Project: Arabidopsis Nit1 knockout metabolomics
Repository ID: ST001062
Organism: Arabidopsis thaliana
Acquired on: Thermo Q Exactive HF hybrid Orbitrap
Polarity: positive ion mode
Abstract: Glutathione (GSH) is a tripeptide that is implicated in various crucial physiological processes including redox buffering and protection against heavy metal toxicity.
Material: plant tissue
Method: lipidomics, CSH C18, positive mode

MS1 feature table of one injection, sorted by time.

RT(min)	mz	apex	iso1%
12.27	225.210	1.4e6	-
12.27	1119.057	9.4e5	87
12.27	397.384	8.5e5	37
12.27	1056.029	7.1e5	-
12.28	850.619	1.3e6	76
12.28	613.572	1.1e6	49
12.28	1093.042	5.4e5	97
12.28	132.139	9.8e5	-
12.29	1049.023	8.3e5	64
12.29	1133.074	6.7e5	-
12.29	1071.984	6.6e5	75
12.29	1107.059	2.4e6	90
12.29	976.981	1.0e6	80
12.29	1134.077	8.2e5	-
12.29	160.023	6.5e5	-
12.32	367.336	1.6e6	31
12.32	211.194	1.6e6	14
12.32	492.405	1.2e6	-
12.32	850.619	8.3e5	-
12.32	1081.043	6.9e5	86
12.32	1017.011	6.8e5	71
12.32	478.390	5.3e6	31
12.32	1055.027	3.3e6	72
12.32	1077.054	2.0e6	72
12.32	1121.075	7.7e5	74
12.32	1088.053	5.1e5	109
12.33	681.635	3.5e6	57
12.33	698.661	1.7e6	50
12.33	1101.018	1.2e6	31
12.33	1100.014	1.1e6	-
12.33	121.671	9.2e5	-
12.33	121.782	7.7e5	-
12.33	964.979	7.5e5	92
12.35	131.163	4.1e6	-
12.35	1135.090	3.8e6	88
12.35	1005.011	1.3e6	85
12.35	214.074	7.4e5	-
12.36	659.635	5.1e6	49
12.36	1049.962	4.0e6	74
12.36	1115.085	2.0e6	92
12.36	1110.077	7.8e5	-
12.36	1109.073	6.8e5	-
12.36	1129.101	6.7e5	79
12.36	381.284	5.7e5	-
12.37	1083.058	1.7e6	84
12.37	1105.084	6.8e5	99
12.37	141.001	4.5e6	-
12.39	1033.043	3.2e6	84
12.39	749.697	1.2e6	61
12.39	619.619	8.4e5	-
12.40	1137.106	1.3e6	76
12.40	1073.077	8.0e5	-
12.40	130.161	7.8e5	-
12.41	1177.137	8.5e5	96
12.42	1111.091	7.3e5	72
12.42	1156.077	6.0e5	86
12.42	210.084	5.2e5	-
12.42	1191.152	4.2e6	92
12.42	1061.074	1.5e6	74
12.42	135.084	5.1e5	-
12.43	131.163	4.6e6	-
12.44	1101.105	9.7e5	101
12.44	214.106	6.2e5	-
12.45	1179.152	2.1e6	97
12.46	135.084	4.9e5	-
12.47	1089.105	1.1e6	69
12.47	1129.136	5.2e5	98
12.49	209.081	4.4e6	-
12.49	191.071	3.4e6	12
12.49	159.011	1.7e6	-
12.49	167.034	1.3e6	-
12.49	338.342	7.5e5	27
12.52	338.233	6.9e5	-
12.52	532.440	6.1e5	35
12.52	149.017	5.9e5	-
12.52	283.275	5.5e5	-
12.53	380.280	2.0e6	-
12.53	279.142	9.8e5	-
12.54	131.163	4.5e6	-
12.57	265.144	5.9e5	-
12.57	369.352	5.3e5	-
12.60	210.085	4.9e5	-
12.61	130.162	8.7e5	-
12.62	121.029	6.4e5	-
12.63	352.249	1.1e6	-
12.63	393.291	9.2e5	-
12.63	435.322	5.5e5	-
12.63	371.241	5.5e5	-
12.63	132.139	1.0e6	-
12.65	323.197	1.1e6	-
12.66	141.001	4.5e6	-
12.67	131.163	4.8e6	6
12.67	236.072	3.6e6	12
12.67	214.074	8.2e5	-
12.68	144.175	1.2e6	-
12.69	413.267	3.5e6	26
12.69	206.894	4.9e5	-
12.69	216.923	3.0e6	-
12.69	156.113	2.1e6	10
12.69	218.920	1.1e6	-
12.69	129.102	9.0e5	-
12.69	410.857	5.7e5	-
12.70	430.914	2.8e6	-
12.70	362.927	2.7e6	-
12.70	247.167	2.7e6	15
12.70	317.115	2.6e6	19
12.70	498.902	1.6e6	-
12.70	294.940	1.4e6	-
12.70	420.886	1.3e6	-
12.70	158.964	1.2e6	-
12.70	352.898	1.2e6	-
12.70	488.873	9.5e5	-
12.70	429.241	6.9e5	-
12.70	556.861	6.9e5	-
12.70	178.095	6.6e5	-
12.71	242.121	2.3e6	9
12.71	258.098	1.6e6	-
12.71	252.046	9.4e5	16
12.71	300.145	3.1e6	-
12.71	187.058	1.9e6	14
12.71	200.074	1.1e6	-
12.71	420.969	5.9e5	-
12.72	128.954	1.7e6	-
12.72	284.994	1.4e6	-
12.72	198.957	1.3e6	-
12.73	324.217	4.0e6	18
12.74	264.929	6.7e5	-
12.74	258.150	6.5e5	-
12.75	362.927	1.1e6	-
12.75	430.914	1.0e6	-
12.75	294.940	7.6e5	-
12.75	230.141	7.0e5	10
12.76	352.898	6.0e5	-
12.76	420.886	5.0e5	-
12.80	164.921	1.1e6	-
